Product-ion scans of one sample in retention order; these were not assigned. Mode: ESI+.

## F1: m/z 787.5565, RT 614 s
108.0881 17
505.3298 21
684.4899 15
735.4705 16
740.5074 17
741.1870 16
783.5287 25
783.8565 31
784.1959 54
784.5353 100
784.8622 41
785.1969 27
785.5452 18
787.5571 26

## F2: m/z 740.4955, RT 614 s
81.0302 1
101.0957 1
233.1770 1
305.8773 1
438.2960 2
447.2904 2
505.3281 1
733.1605 1
736.7450 2
737.2460 1
737.4949 3
738.5227 3
738.8569 2
740.5059 100

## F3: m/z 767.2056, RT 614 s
281.8495 34
447.2962 34
547.3575 28
554.3859 27
725.8282 34
737.5158 27
740.5060 35
740.8390 71
741.1814 41
741.5147 28
764.1507 37
764.1783 35
764.5098 100
765.5216 29

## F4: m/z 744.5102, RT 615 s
99.0794 3
233.1769 3
725.5032 8
725.8375 5
726.1675 7
740.1708 7
740.5060 89
740.8387 100
741.1761 84
741.2991 2
741.5086 35
741.8495 11
742.1806 3
744.5010 11

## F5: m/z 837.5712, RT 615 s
148.9880 15
179.1180 14
447.2911 12
493.9643 12
726.1628 19
774.5250 17
833.2335 44
833.5672 43
833.8980 65
834.1188 21
834.2379 52
834.5793 28
835.5894 22
837.5661 100

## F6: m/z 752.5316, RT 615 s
101.0957 25
117.0890 23
228.8137 22
244.1666 38
320.8833 24
621.4183 26
640.9411 22
725.5044 32
725.8326 57
735.4957 24
749.5050 86
749.8372 100
750.1757 84
750.5129 37

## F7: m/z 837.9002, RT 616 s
348.2326 11
407.9845 10
751.4869 10
789.2050 17
798.1194 10
818.2020 13
818.8978 13
819.2538 10
833.2376 10
833.8948 28
834.2161 15
834.8981 12
835.5920 13
837.9025 100

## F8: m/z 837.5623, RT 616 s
496.8480 10
505.3215 11
725.4940 10
725.8343 12
755.1898 10
760.2951 8
833.2352 13
833.5612 32
833.8957 21
833.9522 8
834.5428 11
834.9232 11
835.5601 12
837.5717 100

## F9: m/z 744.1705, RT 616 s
725.4863 4
725.8301 7
726.1589 4
726.4947 3
740.1732 45
740.5062 100
740.6685 2
740.8400 92
741.1763 55
741.5103 19
741.8458 7
742.1888 3
744.1722 9

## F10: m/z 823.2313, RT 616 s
259.1162 11
725.4940 14
747.1841 11
774.2097 14
782.7293 11
803.8821 11
818.8915 45
819.2291 68
819.5611 57
819.8534 10
820.0699 13
821.0819 12
821.5551 12
823.2254 100

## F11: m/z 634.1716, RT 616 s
231.1232 13
337.1845 10
407.2251 10
435.0387 14
449.8131 11
548.7124 12
630.6664 18
630.9123 19
630.9511 15
631.1744 19
631.4124 17
631.4553 16
631.9514 16
634.1717 100

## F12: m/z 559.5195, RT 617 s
146.9449 2
223.8154 3
279.9671 3
281.2805 3
316.0813 3
321.1743 2
358.9638 2
446.0814 2
460.7701 3
473.0497 3
481.8080 2
503.1897 4
556.3270 3
559.5209 100

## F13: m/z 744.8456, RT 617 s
115.0721 6
208.1407 4
568.3642 4
708.6960 4
725.4896 23
725.8342 31
726.1653 22
740.5068 8
740.8366 83
741.1758 100
741.5118 53
741.8419 15
742.1576 7
744.8405 50

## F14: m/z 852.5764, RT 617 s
725.5072 7
725.8378 7
740.1750 12
769.5428 10
774.5330 10
837.5676 8
841.5111 9
848.2433 13
848.5722 9
849.0850 8
849.5556 8
849.5938 17
850.6131 20
852.5823 100

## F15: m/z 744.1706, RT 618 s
725.4907 4
725.8381 5
726.4871 2
740.1744 49
740.5073 100
740.8408 96
741.1758 34
741.5149 15
741.8325 4
742.1783 3
744.1755 12

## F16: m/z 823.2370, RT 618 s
706.4813 9
725.4949 10
726.1639 11
740.8367 10
774.5601 7
803.5264 9
818.8950 12
819.2252 36
819.5566 42
819.7620 8
819.8834 24
820.5561 11
821.5842 23
823.2280 100

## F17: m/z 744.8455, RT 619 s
99.0813 8
379.2391 6
725.5045 19
725.8362 25
726.1701 22
726.4911 13
740.1671 10
740.5010 14
740.8396 79
740.9965 8
741.1783 100
741.5088 44
741.8421 31
744.8444 60

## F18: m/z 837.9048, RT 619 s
173.0788 11
233.1730 7
283.1108 5
680.7704 6
726.2506 6
759.8524 9
789.5498 10
789.8670 7
833.5608 14
834.9006 8
835.5690 11
836.0807 7
836.2360 6
837.9003 100

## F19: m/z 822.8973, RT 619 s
725.8307 14
759.8611 14
818.2212 21
818.5587 51
818.8896 76
819.0123 16
819.2572 18
819.5615 31
819.8947 30
820.5350 19
820.5957 15
821.2030 41
821.2474 23
822.8953 100

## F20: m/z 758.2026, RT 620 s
619.4018 8
680.4534 9
723.4758 8
740.5081 10
754.2133 9
754.8408 53
755.0546 9
755.1794 100
755.5137 77
755.8591 16
756.0304 15
756.1845 20
756.5244 12
758.1942 13

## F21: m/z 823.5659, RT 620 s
525.3509 11
634.9485 8
689.7217 9
764.1768 11
803.8641 14
804.5461 9
819.2111 11
819.5340 10
819.5943 11
821.0833 10
821.2307 14
821.5991 9
821.8931 12
823.5604 100

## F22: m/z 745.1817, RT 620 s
117.0912 10
503.3364 10
725.4981 27
725.8307 24
726.1649 11
726.4996 9
726.8358 10
740.8391 16
741.1713 48
741.5083 48
741.8342 11
743.3105 11
743.4917 11
745.1761 100

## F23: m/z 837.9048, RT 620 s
173.0771 9
179.1148 6
322.7152 4
570.7430 6
725.4850 5
739.5198 5
777.5276 4
789.2098 5
833.5602 10
835.5757 10
835.8846 6
835.9339 5
836.0920 4
837.9018 100

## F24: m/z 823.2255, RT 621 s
99.0819 5
217.1026 5
755.5564 5
759.8489 5
774.8771 7
788.8698 6
798.5194 5
804.2156 10
818.8775 10
819.2310 11
819.5539 7
820.0670 5
821.5663 6
823.2226 100

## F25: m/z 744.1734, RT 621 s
271.1512 3
496.3412 3
724.8359 3
725.4875 9
725.8203 8
726.1600 5
740.1725 24
740.5049 100
740.7444 4
740.8398 91
741.1738 25
741.5160 18
741.8656 5
744.1707 13

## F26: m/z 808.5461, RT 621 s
331.2104 10
561.3538 10
670.4421 10
760.8514 10
788.8724 9
789.2023 20
789.5416 10
789.8704 10
804.2139 35
804.5497 46
804.8779 34
806.0690 12
806.5505 15
808.5524 100

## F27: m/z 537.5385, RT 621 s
112.9915 6
132.9903 7
203.0560 8
205.0807 6
281.2962 21
282.2794 100
283.2830 21
299.3091 15
308.1423 8
311.3607 7
318.7795 7
403.2345 7
505.3533 6
537.5342 46

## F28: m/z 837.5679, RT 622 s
173.0761 8
291.2241 6
306.2111 5
353.7360 4
725.5114 5
759.5319 4
784.8981 4
830.5806 6
831.1767 5
833.5549 14
833.8780 11
834.6122 7
835.9108 7
837.5683 100

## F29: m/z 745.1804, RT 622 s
108.0860 3
117.0874 5
679.4790 4
725.5004 14
725.8347 11
726.1650 11
726.4954 5
741.1773 19
741.5071 18
741.8522 9
742.1724 5
742.5058 5
743.5170 5
745.1775 100

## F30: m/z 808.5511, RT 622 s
317.1949 8
759.5369 7
759.8538 17
760.1782 10
789.2089 8
789.5347 8
804.2156 12
804.5495 39
804.8857 15
805.2230 33
806.5734 27
806.8850 12
807.0306 9
808.5463 100

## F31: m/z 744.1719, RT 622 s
117.0921 6
503.3357 5
725.4941 8
725.8342 14
726.1664 6
737.4949 6
740.1675 36
740.5060 100
740.8403 87
741.1740 42
741.5010 15
741.8377 11
742.1786 7
744.1693 35

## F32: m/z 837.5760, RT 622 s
157.1245 6
173.0814 6
609.7484 9
725.4821 7
725.8574 6
740.5102 7
793.8823 7
794.6174 8
817.8932 8
819.0287 7
833.5331 8
834.5792 7
835.5755 13
837.5638 100

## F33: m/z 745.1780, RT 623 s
157.1209 3
175.1286 3
301.1988 3
725.4979 14
725.8337 12
726.1595 6
726.5018 4
726.8535 3
741.1718 19
741.5064 6
741.8370 5
743.1897 3
743.5193 6
745.1757 100

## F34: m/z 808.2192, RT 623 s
349.2271 7
725.8328 14
759.5153 14
760.1833 9
788.8676 10
803.9009 7
804.2119 60
804.5539 38
804.8871 20
805.2188 11
805.5737 19
806.2228 9
806.5663 10
808.2158 100

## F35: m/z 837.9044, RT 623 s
173.0780 12
267.8422 5
423.8657 4
493.3508 6
562.3718 5
725.4968 5
793.8691 5
818.5814 6
833.5750 5
834.2217 7
834.5865 8
835.5890 8
836.1017 6
837.9073 100

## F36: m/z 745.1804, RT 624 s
137.1083 2
467.3053 2
725.4954 8
725.8437 11
726.1640 4
741.1787 8
741.5071 5
741.8486 5
742.1729 3
742.5024 4
742.8424 3
743.1884 3
743.5150 5
745.1791 100

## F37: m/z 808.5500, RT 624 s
81.0309 6
337.2160 6
621.4293 6
760.5187 7
789.1962 8
804.2091 12
804.5548 20
804.8925 8
805.2189 5
805.5535 6
806.0878 6
806.5565 23
806.8931 14
808.5503 100

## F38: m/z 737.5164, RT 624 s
81.0294 50
157.1206 24
408.2616 22
437.7888 26
438.2898 26
621.4326 23
661.4508 23
734.0257 36
734.5392 22
734.8348 57
735.1564 76
735.4979 100
735.7567 25
735.8279 91

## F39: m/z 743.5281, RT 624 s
364.2491 5
438.2852 5
725.5049 6
725.8340 7
726.1620 5
739.9776 5
740.1719 62
740.5075 100
740.6302 6
740.8400 73
741.1752 28
741.5084 20
741.8339 6
743.5364 5

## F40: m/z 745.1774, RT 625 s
175.1347 3
186.1255 3
725.4786 5
725.8298 8
726.1652 5
726.5037 5
740.8259 4
741.1766 8
741.5106 7
741.8307 3
742.5155 3
743.1897 5
743.5300 3
745.1779 100

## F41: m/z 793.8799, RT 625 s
740.5089 30
745.1718 13
774.1885 17
774.5211 36
774.8525 14
789.2014 20
789.5353 51
789.8719 75
790.2161 34
790.5255 29
791.5467 31
791.8714 21
792.2260 13
793.8789 100

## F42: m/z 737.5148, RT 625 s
157.1236 37
176.1302 32
186.1228 48
409.2639 53
409.7686 44
438.2838 31
505.3288 36
734.0184 31
734.5274 56
734.8351 64
735.0432 40
735.1617 86
735.5071 100
735.8259 31

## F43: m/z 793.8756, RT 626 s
745.1652 7
759.8517 7
774.1996 14
774.5280 17
774.8770 10
789.5334 25
789.8729 41
790.2053 27
790.3120 9
790.5493 18
791.5233 8
791.8911 10
792.2192 9
793.8791 100

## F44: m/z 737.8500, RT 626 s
215.1452 50
227.8145 37
325.8851 33
467.3092 58
467.8072 64
525.3513 57
554.3677 45
583.3788 38
612.4151 35
734.0319 35
734.8284 74
735.1602 89
735.4985 100
735.8273 85

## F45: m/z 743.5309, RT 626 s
157.1051 7
621.4174 7
725.4904 14
739.8412 8
740.0066 7
740.1706 100
740.2522 8
740.3655 8
740.5082 85
740.7449 10
740.8421 65
741.1766 25
741.5173 10
741.8490 7

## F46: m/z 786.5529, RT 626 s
446.2883 39
467.3141 42
561.3596 31
759.5121 41
759.8492 62
760.1930 92
760.5206 44
760.8500 62
782.7941 48
783.0346 42
783.5300 60
783.8473 36
784.1798 50
784.5528 100

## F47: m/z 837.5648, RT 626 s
530.1282 7
545.3817 7
612.4547 6
621.4203 8
700.5005 6
744.8677 6
759.8702 7
774.5381 8
783.5251 8
833.8876 10
835.0918 6
835.5911 16
835.8898 8
837.5663 100

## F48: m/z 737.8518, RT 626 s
117.0901 31
227.8135 22
247.8235 29
267.1707 30
380.2494 22
409.7693 21
438.2971 21
467.3096 47
563.3766 20
734.0308 20
734.8217 55
735.1646 49
735.4969 100
735.8463 36

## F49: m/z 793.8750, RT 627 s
740.5222 7
774.1984 11
774.5315 15
789.5432 25
789.8644 35
790.2039 20
790.5360 7
790.8660 7
791.5419 10
791.8679 6
791.9073 7
792.0379 7
792.2236 16
793.8738 100

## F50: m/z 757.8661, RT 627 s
117.0901 31
321.2140 35
343.2073 31
489.8192 28
677.4532 37
740.4908 30
754.5329 41
754.8461 100
754.9013 46
755.1752 40
755.5281 41
755.8324 40
756.0513 28
757.8714 45

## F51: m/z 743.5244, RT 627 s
81.0313 10
108.0841 15
389.2591 10
725.4971 16
725.8293 22
737.5154 11
739.9824 13
740.1669 79
740.5088 100
740.7466 13
740.8385 96
741.1805 27
741.5127 24
743.5134 12

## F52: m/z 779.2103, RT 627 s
725.5007 23
725.8324 25
726.1707 18
742.2117 10
759.5170 26
759.8635 19
760.1849 27
760.8569 11
774.8683 33
775.1930 100
775.5289 60
775.8698 18
777.2078 21
777.5434 18

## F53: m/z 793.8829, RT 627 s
739.1719 6
740.1771 7
740.5258 9
744.8381 5
774.1898 16
774.8836 8
775.2053 7
789.5298 13
789.8715 35
790.2137 15
791.5617 6
791.8936 10
792.0233 5
793.8748 100

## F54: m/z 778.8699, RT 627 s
117.0897 7
725.4937 17
725.8300 16
759.5273 11
759.8416 6
760.1818 9
760.5303 7
774.5300 32
774.8655 100
775.1996 61
775.5320 27
776.0369 6
777.0099 8
778.8618 27

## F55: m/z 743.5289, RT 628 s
157.1213 12
215.1490 14
467.3055 19
725.4958 22
726.1927 12
740.1684 37
740.2363 27
740.5059 100
740.8481 28
741.1684 23
741.2538 15
741.4944 15
741.5286 16
743.5283 13

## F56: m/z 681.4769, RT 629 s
138.0681 57
172.9753 54
191.0671 62
217.0979 65
257.8385 56
273.8162 60
311.6985 60
355.7278 51
661.8310 59
677.9356 89
678.6981 100
678.9619 78
679.4421 86
679.5025 57

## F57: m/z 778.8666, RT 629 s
725.4944 6
759.5170 16
759.8435 17
760.1940 11
760.5364 7
774.5308 28
774.8632 100
775.1980 85
775.5308 40
775.8535 6
776.2034 10
777.0113 8
777.2072 6
778.8607 42

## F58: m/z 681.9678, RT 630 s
90.9760 8
330.2188 10
375.2075 9
401.9413 13
421.9580 10
447.2796 8
489.3130 10
662.4568 9
670.7247 13
677.7179 11
679.3251 9
679.4870 15
680.1437 9
681.9586 100
